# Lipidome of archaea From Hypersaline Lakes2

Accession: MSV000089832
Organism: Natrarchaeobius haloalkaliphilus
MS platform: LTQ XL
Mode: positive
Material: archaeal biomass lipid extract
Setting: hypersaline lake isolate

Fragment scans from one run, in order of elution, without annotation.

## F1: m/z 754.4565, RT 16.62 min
736.7357(100), 592.5503(62)
368.4426(61), 574.6315(26)
369.4413(26), 737.6865(17)
593.5928(8), 751.6913(7)

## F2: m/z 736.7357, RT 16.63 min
556.6921(100), 208.2169(78)
574.5545(38), 558.6407(22)
557.7374(11), 575.6151(5)
236.2707(4)

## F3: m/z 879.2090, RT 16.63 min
862.0413(100), 241.0317(99)
327.1365(89), 842.9964(84)
671.1517(78), 412.8952(56)
431.1725(55), 603.6019(53)
535.1077(48), 326.1343(46)
517.2523(45), 552.3973(42)
584.9782(41), 345.2147(40)
756.9411(40), 499.8240(35)
826.7134(35), 688.6655(34)

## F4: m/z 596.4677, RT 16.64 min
579.5211(100), 577.5251(38)
580.6132(38), 578.5651(14)

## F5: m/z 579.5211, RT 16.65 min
327.3229(100), 385.2782(55)
133.1780(36), 177.2026(30)
341.3263(29), 221.2025(20)
491.5731(18), 535.4913(14)
328.2687(13), 265.2246(12)
309.2361(12), 383.4063(11)
386.4185(8), 239.2679(6)
339.2501(6), 283.2223(6)
492.4888(5), 489.4148(4)

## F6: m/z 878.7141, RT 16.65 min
368.3597(100), 326.9683(71)
861.7107(57), 240.9556(48)
859.7106(44), 498.7856(40)
431.3124(36), 757.1107(33)
449.2155(32), 843.7266(31)
841.5811(25), 670.9468(25)
827.1957(23), 842.6312(22)
517.2138(21), 585.1435(20)
577.6140(19), 645.8949(19)

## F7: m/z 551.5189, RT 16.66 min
327.2249(100), 357.2809(67)
133.1313(38), 313.2626(36)
177.1335(30), 463.4435(21)
221.1880(21), 507.5206(17)
358.3781(13), 309.3456(11)
265.2433(11), 328.2987(10)
269.2648(8), 464.4931(7)
283.2191(6), 239.2686(6)
314.3571(5), 117.1494(5)

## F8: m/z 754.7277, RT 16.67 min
736.6669(100), 592.5558(64)
737.7344(33), 574.6371(25)
368.3782(22), 369.4216(22)
593.5549(14), 575.7144(9)

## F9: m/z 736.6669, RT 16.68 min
556.6340(100), 574.7158(36)
558.6440(25), 557.6339(25)
575.7891(8), 209.2665(7)
559.6395(6), 544.6917(6)

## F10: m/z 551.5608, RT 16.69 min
327.2883(100), 357.2642(59)
133.0831(40), 313.3877(32)
463.4658(24), 221.2585(21)
507.6157(16), 309.3186(15)
358.2481(15), 265.1311(14)
328.2634(11), 464.5145(8)
314.3279(7), 508.6559(5)
531.5889(5), 239.2635(5)
419.4851(4)

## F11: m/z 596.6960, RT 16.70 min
579.5485(100), 577.4405(44)
580.5899(32), 578.5130(16)

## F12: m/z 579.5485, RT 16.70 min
327.3058(100), 385.2752(41)
133.1565(35), 177.1714(30)
341.2348(28), 221.1643(20)
491.4387(18), 383.3694(14)
535.3641(14), 328.2936(12)
309.3162(12), 339.3145(10)
386.3238(8), 489.5390(7)
492.5671(7), 265.2294(7)
283.2754(6), 342.3245(6)

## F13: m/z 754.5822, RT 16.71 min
736.6967(100), 592.4624(63)
368.4547(39), 737.6878(26)
574.7301(26), 369.4522(23)
593.5696(12), 575.6651(6)

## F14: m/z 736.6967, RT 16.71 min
556.6306(100), 574.5805(30)
558.8270(21), 557.6478(19)
575.6656(7), 559.8289(5)
544.7055(5)

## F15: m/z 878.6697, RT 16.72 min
240.9280(100), 327.0072(77)
842.8870(68), 431.1455(56)
876.7125(52), 861.5701(51)
638.3967(50), 757.0601(39)
517.2429(39), 859.2488(38)
585.1152(36), 449.3062(31)
843.8835(31), 412.7255(30)
817.6741(29), 774.9421(28)
577.7200(26), 602.6180(26)

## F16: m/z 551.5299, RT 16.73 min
327.2630(100), 357.2821(62)
313.2808(38), 177.2305(30)
463.4645(22), 221.1163(20)
507.4685(17), 309.2480(14)
328.3629(13), 358.3299(11)
265.2604(9), 269.2202(9)
464.5236(7), 239.2862(5)
531.4493(5), 508.3985(5)
283.2870(5)

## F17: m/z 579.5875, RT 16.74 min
327.2585(100), 385.3393(42)
177.2301(30), 341.2368(29)
221.1349(20), 491.4723(18)
383.2430(18), 328.3068(14)
309.1960(14), 535.5583(12)
386.3144(11), 339.2782(10)
265.1180(9), 489.4491(7)
239.2594(6), 536.5400(6)
533.5143(5), 342.3909(4)

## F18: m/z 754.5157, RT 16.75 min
736.7118(100), 592.5149(58)
368.3996(46), 574.6208(25)
369.4144(23), 737.6849(20)
593.5604(8), 751.7208(7)
575.6564(5)

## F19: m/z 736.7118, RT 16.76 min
556.6329(100), 574.6320(34)
558.7664(18), 557.7072(14)
544.8110(6), 575.5884(5)

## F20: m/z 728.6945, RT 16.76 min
710.5355(100), 566.6855(96)
711.5978(32), 567.7930(23)
548.6509(23), 566.0482(19)
708.7089(16), 564.4359(11)
549.6902(6)

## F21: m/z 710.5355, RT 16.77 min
530.5533(100), 548.6450(39)
531.5942(24), 532.6495(24)
528.6498(16), 529.7824(16)
549.7695(8), 533.7798(5)
546.6608(5)

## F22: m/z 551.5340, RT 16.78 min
327.2453(100), 357.3025(62)
313.2701(35), 463.4733(21)
221.1962(19), 507.5019(15)
358.3451(13), 309.3562(12)
328.3667(12), 265.1923(11)
269.2992(10), 314.3264(7)
464.4415(7), 283.2590(5)
531.4955(4)

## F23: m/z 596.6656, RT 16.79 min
579.6260(100), 577.4858(64)
580.5980(29), 578.5381(22)
327.3425(4)

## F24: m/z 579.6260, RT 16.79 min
327.2769(100), 385.3006(37)
133.1192(33), 177.1353(26)
341.3032(22), 383.2489(20)
221.1147(19), 491.5282(12)
328.2582(11), 309.3482(10)
339.3070(9), 265.2188(9)
386.3988(8), 535.5991(7)
489.4503(6), 533.5645(6)
239.2793(6), 283.2456(5)

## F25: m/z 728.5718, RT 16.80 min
710.6851(100), 566.6624(94)
566.0258(32), 711.6266(31)
548.5985(29), 708.7219(28)
567.6475(22), 564.5425(17)
709.8088(16), 549.5681(6)
546.6003(5)

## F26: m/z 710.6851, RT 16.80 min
530.6424(100), 528.5955(33)
548.5765(31), 532.6520(23)
531.6603(23), 529.6990(13)
546.7189(10), 549.5649(7)
518.6190(5)

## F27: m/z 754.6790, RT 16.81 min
736.6865(100), 592.5924(60)
737.7021(27), 574.6098(26)
593.5626(13), 575.6935(7)

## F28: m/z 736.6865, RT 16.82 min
556.6847(100), 208.2585(77)
574.6194(29), 557.7203(24)
558.7178(19), 575.7430(7)
559.7602(4), 544.7130(4)

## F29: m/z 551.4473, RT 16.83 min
327.3221(100), 357.2647(62)
313.3241(37), 177.1908(30)
463.4034(25), 221.2536(21)
507.5547(19), 328.3038(14)
358.2811(13), 309.1929(12)
265.1785(11), 269.2666(9)
464.5007(7), 283.2228(7)
531.5796(5), 508.5578(5)

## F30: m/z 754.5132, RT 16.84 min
736.6276(100), 592.5079(59)
369.4216(33), 574.6490(25)
737.6796(22), 593.5139(8)
751.6779(7), 370.4525(4)
575.6032(4)

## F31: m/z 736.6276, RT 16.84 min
556.6385(100), 574.6432(32)
558.6765(24), 557.6659(18)
209.2328(8), 555.9750(6)
544.8314(6), 575.5887(5)

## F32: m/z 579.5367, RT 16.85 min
327.2649(100), 133.1451(36)
385.3807(34), 177.1579(29)
221.2082(20), 383.2553(20)
341.2573(18), 328.2979(16)
491.5570(14), 339.2251(12)
309.2262(10), 489.5208(9)
535.4249(9), 265.2669(9)
533.6232(7), 384.4177(6)
239.2010(6), 297.3481(6)

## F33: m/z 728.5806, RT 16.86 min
710.7159(100), 566.6146(93)
708.5820(46), 564.5098(31)
709.6192(27), 548.5479(25)
711.7240(22), 565.7464(21)
567.5377(17), 546.5715(9)
547.5839(5), 549.6345(5)

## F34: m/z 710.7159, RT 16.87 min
208.2397(100), 530.6532(69)
528.6140(43), 548.6800(19)
529.6106(18), 546.6102(15)
531.6142(15), 532.6976(11)
547.7953(8)

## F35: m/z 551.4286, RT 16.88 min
327.2732(100), 357.2472(72)
133.1082(38), 313.2755(37)
177.1754(30), 463.5110(24)
221.2239(23), 507.4243(16)
358.3297(14), 309.2880(12)
328.3057(10), 269.2781(10)
265.2513(9), 283.2379(7)
508.4179(4), 531.5284(4)
239.2442(4)

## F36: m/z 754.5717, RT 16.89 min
736.7354(100), 368.3952(66)
592.4506(57), 369.4285(38)
737.7266(28), 574.6253(25)
593.4544(10), 735.8207(6)
751.7354(6), 734.5911(6)
575.7946(5)

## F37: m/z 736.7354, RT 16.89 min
556.5793(100), 208.2641(82)
574.6368(32), 558.6075(26)
557.6356(18), 575.7105(7)
559.7151(5), 554.6642(5)
544.6038(5)

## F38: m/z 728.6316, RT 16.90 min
710.6848(100), 566.5590(80)
708.6171(67), 564.5404(46)
709.6235(36), 565.7327(32)
548.5967(24), 711.7062(23)
567.6197(19), 546.5898(15)
547.5828(8), 549.7323(6)

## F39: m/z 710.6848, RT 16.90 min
530.6622(100), 528.6520(94)
529.7326(44), 548.6884(31)
532.6295(26), 546.6605(24)
531.6124(24), 209.2566(21)
547.5670(15), 533.6052(5)
694.3315(4), 516.5558(4)
549.6631(4)

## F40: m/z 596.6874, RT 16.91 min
577.4725(100), 579.5446(98)
578.5695(36), 580.5860(33)
327.2849(4)

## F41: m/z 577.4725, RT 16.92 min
327.2483(100), 383.2907(41)
133.1261(37), 177.1787(28)
221.2016(24), 339.4087(22)
489.4765(19), 309.2292(13)
265.2518(11), 533.4418(10)
384.3828(8), 328.2134(8)
239.2977(6), 558.7631(5)
283.3037(5), 490.3919(5)
340.2873(4)

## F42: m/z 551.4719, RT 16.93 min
327.3337(100), 357.2610(68)
313.2650(36), 463.4134(26)
221.1861(22), 507.5072(21)
358.3874(15), 328.3436(13)
309.3339(12), 265.1273(11)
269.3254(10), 314.3602(9)
464.4920(8), 239.1629(6)
531.5413(4)

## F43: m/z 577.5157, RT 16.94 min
327.2541(100), 383.2448(37)
133.0507(33), 339.3302(25)
489.3781(19), 221.1310(17)
533.4858(14), 328.2866(14)
309.3794(12), 265.2163(10)
239.1859(9), 384.2773(7)
340.3793(5), 490.5080(5)

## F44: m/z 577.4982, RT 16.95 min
327.2589(100), 383.2281(34)
177.1627(25), 339.2834(22)
221.1429(18), 489.4190(17)
309.2789(13), 328.3490(12)
533.5461(12), 384.3986(10)
557.6937(7), 239.2862(6)
534.6942(6), 283.2718(6)
265.2108(6), 208.2400(5)
490.4319(4), 340.2787(4)

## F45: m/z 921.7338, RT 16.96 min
240.9675(100), 326.8795(82)
903.4686(80), 887.4672(69)
901.8307(66), 902.5686(61)
584.8824(57), 885.6589(56)
368.4464(56), 431.2314(55)
412.8734(55), 345.1897(54)
259.2390(41), 645.6556(40)
466.3148(39), 919.7880(39)
827.0185(38), 774.7994(36)

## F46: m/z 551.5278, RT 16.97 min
327.3602(100), 357.2574(62)
133.1315(39), 313.3165(39)
177.1223(30), 221.1392(23)
463.4773(22), 507.4164(15)
328.3789(13), 358.4117(12)
269.2784(11), 309.2198(11)
265.2324(10), 464.5685(6)
239.1551(6), 531.4584(5)
508.5291(5), 161.1991(4)

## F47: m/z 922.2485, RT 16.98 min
240.9552(100), 902.6909(79)
326.9250(73), 919.6917(59)
904.5078(51), 903.6125(51)
887.7207(46), 552.2615(43)
670.7856(42), 412.6543(40)
884.9611(40), 345.1642(39)
885.8396(39), 887.0449(39)
756.8690(36), 905.6533(34)
559.7951(33), 620.7100(32)

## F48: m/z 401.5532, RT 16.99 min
383.3550(100), 399.3799(51)
341.0278(43), 384.4003(36)
354.3644(27), 381.3697(27)
365.3499(27), 385.3138(22)
342.1912(13), 339.4181(8)
356.3397(8), 353.3690(7)
359.2402(7), 283.3110(6)
301.1327(4), 211.2196(4)

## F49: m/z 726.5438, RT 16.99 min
708.6525(100), 564.5130(65)
546.5640(30), 709.6617(28)
565.4243(13), 547.6648(7)

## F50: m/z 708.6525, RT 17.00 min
528.6257(100), 208.2600(79)
546.5880(30), 530.7025(23)
529.5627(17), 209.1944(6)
547.6793(6), 516.5821(4)

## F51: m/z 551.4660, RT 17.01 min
327.3116(100), 357.2557(65)
133.0777(39), 313.2992(36)
177.1842(27), 221.2213(25)
463.3511(22), 507.4426(17)
328.3213(13), 358.2445(13)
309.2744(10), 269.3310(10)
265.2134(9), 464.4808(8)
283.2696(5), 239.2376(5)
508.6028(5), 117.1406(5)

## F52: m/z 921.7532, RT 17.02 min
326.9213(100), 887.6136(85)
885.7160(81), 903.4005(80)
241.0562(74), 671.0657(67)
345.2062(63), 902.4746(62)
584.8184(59), 431.1585(57)
499.0544(54), 810.4588(51)
413.0641(47), 775.1743(46)
901.4907(45), 638.2879(44)
639.3665(44), 517.3124(41)

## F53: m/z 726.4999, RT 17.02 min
708.6119(100), 564.4560(66)
546.5724(28), 709.6431(22)
565.5526(10), 547.5422(6)

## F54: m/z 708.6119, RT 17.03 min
528.6544(100), 208.2481(82)
546.5524(32), 530.7176(24)
529.6566(15), 547.6679(7)

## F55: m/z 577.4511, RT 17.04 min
327.2581(100), 383.2502(39)
177.1560(20), 339.2043(18)
489.5002(17), 533.4406(16)
221.1996(13), 328.2794(12)
309.3694(9), 384.4375(8)
265.2738(7), 534.5643(5)
239.1878(5), 471.3893(4)
557.6780(4), 283.2367(4)

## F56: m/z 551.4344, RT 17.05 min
327.2566(100), 357.2856(66)
313.2929(39), 177.1588(27)
463.4881(25), 221.1489(20)
507.4749(16), 328.3289(14)
265.1830(11), 309.2878(11)
464.5398(8), 239.2304(6)
283.3236(6), 314.2792(5)
419.4833(5), 117.0807(4)

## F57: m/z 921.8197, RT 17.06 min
902.1028(100), 885.7540(88)
537.5364(81), 584.9200(70)
326.9790(69), 731.9408(66)
240.9848(65), 412.8315(64)
602.3066(48), 499.0084(48)
919.8049(48), 903.6664(47)
345.1893(46), 431.0755(45)
368.4360(44), 887.5100(44)
670.8875(44), 902.9798(41)

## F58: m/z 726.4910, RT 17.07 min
708.6296(100), 564.4913(63)
546.5895(29), 709.6566(21)
565.5165(9), 547.5786(5)

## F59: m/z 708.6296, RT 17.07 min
528.5366(100), 208.2612(99)
546.6172(34), 530.6240(21)
529.6011(16), 516.6977(7)
547.7274(5), 531.7590(4)

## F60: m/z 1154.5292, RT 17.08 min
1137.3365(100), 603.2297(99)
1051.2717(95), 689.3446(95)
517.1885(88), 775.2668(75)
431.2239(62), 1119.3083(61)
345.2346(52), 861.1718(46)
621.2813(45), 1033.3647(45)
1052.3977(42), 707.1098(41)
947.2166(38), 670.7936(38)
584.8311(36), 1138.3672(36)
